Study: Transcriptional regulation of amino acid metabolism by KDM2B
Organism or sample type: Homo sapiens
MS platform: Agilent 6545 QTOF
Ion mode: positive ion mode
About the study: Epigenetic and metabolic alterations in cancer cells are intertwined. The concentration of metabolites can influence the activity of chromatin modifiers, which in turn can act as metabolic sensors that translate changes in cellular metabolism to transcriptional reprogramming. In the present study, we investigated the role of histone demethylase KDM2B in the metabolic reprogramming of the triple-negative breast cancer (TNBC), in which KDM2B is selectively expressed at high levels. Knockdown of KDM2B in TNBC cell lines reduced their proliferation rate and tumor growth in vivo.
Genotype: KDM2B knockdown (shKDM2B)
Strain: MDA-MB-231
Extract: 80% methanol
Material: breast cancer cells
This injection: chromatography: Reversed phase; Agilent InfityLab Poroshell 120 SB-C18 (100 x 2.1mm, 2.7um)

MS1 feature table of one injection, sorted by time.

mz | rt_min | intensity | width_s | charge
438.3785 | 17.71 | 1.1e6 | 10 | 1
436.2602 | 17.71 | 4.3e5 | 10 | 1
103.1312 | 17.72 | 1.4e6 | 245 | -
465.3764 | 17.72 | 8.9e5 | 20 | 1
441.2962 | 17.72 | 3.9e5 | 51 | 1
384.3466 | 17.72 | 3.4e5 | 4 | -
385.3488 | 17.72 | 2.5e5 | 46 | -
751.5608 | 17.72 | 2.1e5 | 20 | 1
736.5428 | 17.73 | 1.2e6 | 20 | 1
764.5717 | 17.73 | 6.0e5 | 19 | 1
452.3356 | 17.73 | 1.5e5 | 16 | -
575.4120 | 17.73 | 1.5e5 | 10 | -
300.2884 | 17.74 | 4.6e5 | 5 | 1
665.4600 | 17.75 | 7.1e5 | 22 | 1
350.3256 | 17.75 | 5.1e5 | 11 | 1
750.5555 | 17.75 | 4.2e5 | 18 | -
597.4570 | 17.75 | 2.3e5 | 10 | 1
702.5335 | 17.77 | 1.0e6 | 9 | 1
641.4825 | 17.77 | 2.0e5 | 8 | -
269.2577 | 17.77 | 1.8e5 | 9 | -
746.5597 | 17.78 | 4.9e5 | 9 | 1
381.3821 | 17.78 | 3.4e5 | 6 | 1
685.4333 | 17.78 | 2.1e5 | 18 | -
738.5472 | 17.78 | 1.9e5 | 18 | -
417.2981 | 17.79 | 2.1e5 | 15 | 1
790.5879 | 17.79 | 2.1e5 | 9 | 1
430.3880 | 17.79 | 1.5e5 | 14 | -
403.3518 | 17.79 | 1.5e5 | 6 | -
200.1641 | 17.80 | 5.2e5 | 5 | -
309.2893 | 17.81 | 5.6e5 | 11 | -
594.6004 | 17.81 | 4.0e5 | 62 | -
251.2360 | 17.81 | 3.9e5 | 6 | -
346.2938 | 17.81 | 2.9e5 | 10 | -
349.2584 | 17.81 | 2.9e5 | 36 | -
390.3116 | 17.81 | 2.2e5 | 6 | -
131.9749 | 17.81 | 1.6e5 | 11 | -
587.3989 | 17.81 | 1.5e5 | 75 | -
508.4197 | 17.82 | 3.3e5 | 101 | -
572.4632 | 17.82 | 3.1e5 | 8 | -
401.3803 | 17.82 | 2.2e5 | 23 | -
